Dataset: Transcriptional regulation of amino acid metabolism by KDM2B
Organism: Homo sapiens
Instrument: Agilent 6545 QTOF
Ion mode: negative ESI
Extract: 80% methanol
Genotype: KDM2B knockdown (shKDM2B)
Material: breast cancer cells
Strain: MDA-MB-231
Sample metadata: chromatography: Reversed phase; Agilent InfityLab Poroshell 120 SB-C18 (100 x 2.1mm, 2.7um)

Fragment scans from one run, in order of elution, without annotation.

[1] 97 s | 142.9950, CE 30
Ion m/z | Abund
70.2701 | 100
75.0075 | 81
84.0279 | 38
107.3867 | 33
110.3669 | 38

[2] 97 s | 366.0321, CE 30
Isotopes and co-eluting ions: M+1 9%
Ion m/z | Abund
160.0058 | 3
167.0429 | 6
181.0593 | 3
193.0586 | 2
199.0144 | 3
207.0384 | 6
208.0423 | 3
219.0392 | 4
238.0805 | 10
250.0804 | 7
253.0243 | 8
294.0718 | 22
295.0734 | 4
310.0482 | 3
328.0607 | 100
329.0605 | 24
330.0589 | 16

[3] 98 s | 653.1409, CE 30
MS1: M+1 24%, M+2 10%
Ion m/z | Abund
78.9574 | 48
96.9683 | 15
128.0345 | 3
134.0467 | 2
143.0451 | 4
150.9788 | 2
210.9993 | 6
254.0784 | 4
272.0872 | 5
306.0780 | 8
344.0298 | 2
346.0543 | 100
347.0590 | 6

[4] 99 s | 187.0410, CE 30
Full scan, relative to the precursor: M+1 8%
Ion m/z | Abund
71.0122 | 1
96.9684 | 2
114.0229 | 2
115.0191 | 14
116.0699 | 1
187.0407 | 100

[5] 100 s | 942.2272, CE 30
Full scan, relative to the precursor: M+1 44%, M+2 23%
Ion m/z | Abund
253.0248 | 2
272.0915 | 2
294.0714 | 4
306.0789 | 8
328.0608 | 100
329.0609 | 7

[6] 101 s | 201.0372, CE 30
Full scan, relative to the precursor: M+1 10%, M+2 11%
Ion m/z | Abund
89.0233 | 100
90.0259 | 3
201.0375 | 3

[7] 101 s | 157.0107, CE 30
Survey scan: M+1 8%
Ion m/z | Abund
89.0233 | 100
90.0260 | 2

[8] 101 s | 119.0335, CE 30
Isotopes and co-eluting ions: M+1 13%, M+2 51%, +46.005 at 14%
Ion m/z | Abund
71.0123 | 26
73.0283 | 42
74.0234 | 12
87.0075 | 15
119.0336 | 100

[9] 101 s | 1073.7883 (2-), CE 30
Ion m/z | Abund
160.0058 | 3
179.0453 | 3
210.0871 | 4
254.0776 | 8
272.0876 | 14
288.0658 | 5
306.0786 | 100
307.0818 | 11
308.0743 | 2

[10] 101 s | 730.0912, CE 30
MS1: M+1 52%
Ion m/z | Abund
72.9384 | 7
78.9574 | 16
134.0467 | 6
192.9900 | 7
267.3028 | 6
294.9389 | 10
312.9467 | 58
328.0440 | 17
346.0544 | 28
368.0415 | 12
429.9946 | 37
448.0067 | 100
449.0075 | 6
472.0099 | 9
490.0158 | 49
540.0543 | 15
562.0341 | 26
614.7232 | 6

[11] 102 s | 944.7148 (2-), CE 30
Ion m/z | Abund
143.0446 | 13
210.0866 | 5
216.9814 | 4
254.0775 | 6
272.0875 | 12
288.0664 | 6
294.0714 | 4
304.1879 | 3
306.0789 | 61
307.0818 | 7
328.0615 | 100
329.0599 | 26
330.0585 | 35
346.0542 | 5
460.5136 | 4
540.0541 | 69
541.0557 | 9
592.5855 | 4

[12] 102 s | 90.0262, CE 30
Ion m/z | Abund
71.0123 | 29
87.0075 | 24
90.0259 | 100

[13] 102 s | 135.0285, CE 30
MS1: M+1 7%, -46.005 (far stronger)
Ion m/z | Abund
75.0075 | 100
107.0350 | 73
135.0280 | 97

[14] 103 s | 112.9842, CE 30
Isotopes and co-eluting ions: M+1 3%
Ion m/z | Abund
68.9942 | 100
112.9846 | 5

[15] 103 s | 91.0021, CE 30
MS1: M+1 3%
Ion m/z | Abund
71.4967 | 100

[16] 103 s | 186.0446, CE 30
Ion m/z | Abund
71.0123 | 2
75.0074 | 1
78.9574 | 2
89.0233 | 1
96.9684 | 12
114.0229 | 15
115.0191 | 35
186.0451 | 100

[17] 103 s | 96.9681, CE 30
Ion m/z | Abund
78.9574 | 100

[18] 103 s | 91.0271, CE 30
Ion m/z | Abund
72.0155 | 6
88.0107 | 5
89.0114 | 3
91.0267 | 100

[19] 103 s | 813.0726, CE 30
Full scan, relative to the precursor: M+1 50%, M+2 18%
Ion m/z | Abund
59.0404 | 5
78.9574 | 9
83.8805 | 5
158.9247 | 100
176.9346 | 14
210.2050 | 4
355.7735 | 5
408.0154 | 60
426.0239 | 15
505.9859 | 38
611.4403 | 5
663.6024 | 6

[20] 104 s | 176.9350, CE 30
Ion m/z | Abund
78.9574 | 100
100.0079 | 3
101.0036 | 17
133.0298 | 4
146.0257 | 6
158.9247 | 40
175.0038 | 3
176.9346 | 54

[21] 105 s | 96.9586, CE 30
Ion m/z | Abund
78.9574 | 100
96.9584 | 50

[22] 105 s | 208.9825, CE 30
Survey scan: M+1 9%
Ion m/z | Abund
69.9999 | 9
78.9574 | 15
89.0232 | 54
92.9267 | 3
96.9683 | 100
103.8769 | 2
115.0191 | 2
125.0017 | 3
145.0070 | 4
173.0940 | 2
178.9383 | 2
180.9577 | 5
190.9716 | 2
205.1971 | 2
208.9818 | 3

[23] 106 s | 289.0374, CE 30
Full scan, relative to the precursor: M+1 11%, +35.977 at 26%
Ion m/z | Abund
57.0329 | 2
78.9574 | 3
85.0281 | 4
87.0072 | 4
96.9587 | 5
111.0074 | 100
112.0104 | 3
128.0345 | 2
129.0185 | 3
155.0154 | 2
160.0058 | 2
173.0076 | 6
191.0190 | 13
199.0064 | 2
217.0148 | 3
289.0378 | 24

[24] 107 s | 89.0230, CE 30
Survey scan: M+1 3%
Ion m/z | Abund
70.8191 | 2
71.0123 | 4
87.0075 | 2
89.0233 | 100

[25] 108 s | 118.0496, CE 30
Ion m/z | Abund
71.9119 | 56
74.0234 | 100
78.0267 | 36
86.1145 | 36

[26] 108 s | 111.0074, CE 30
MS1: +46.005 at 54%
Ion m/z | Abund
63.9887 | 5
67.0174 | 62
71.1146 | 10
96.6044 | 5
105.2408 | 5
111.0076 | 100

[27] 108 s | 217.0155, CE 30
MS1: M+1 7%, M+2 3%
Ion m/z | Abund
96.9683 | 4
101.0711 | 3
111.0075 | 100
112.0106 | 5
128.0343 | 4
129.0186 | 5
154.9973 | 4
173.0918 | 2
199.0730 | 5
217.0148 | 34

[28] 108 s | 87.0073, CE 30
Ion m/z | Abund
50.8131 | 8
55.4497 | 7
60.5052 | 7
67.7164 | 8
70.6516 | 34
74.4450 | 8
77.3978 | 8
87.0074 | 100

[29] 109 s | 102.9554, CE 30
Ion m/z | Abund
57.0333 | 100
67.9310 | 67
74.9600 | 96

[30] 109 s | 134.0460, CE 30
Ion m/z | Abund
75.0075 | 13
96.9684 | 5
107.0350 | 11
134.0466 | 100
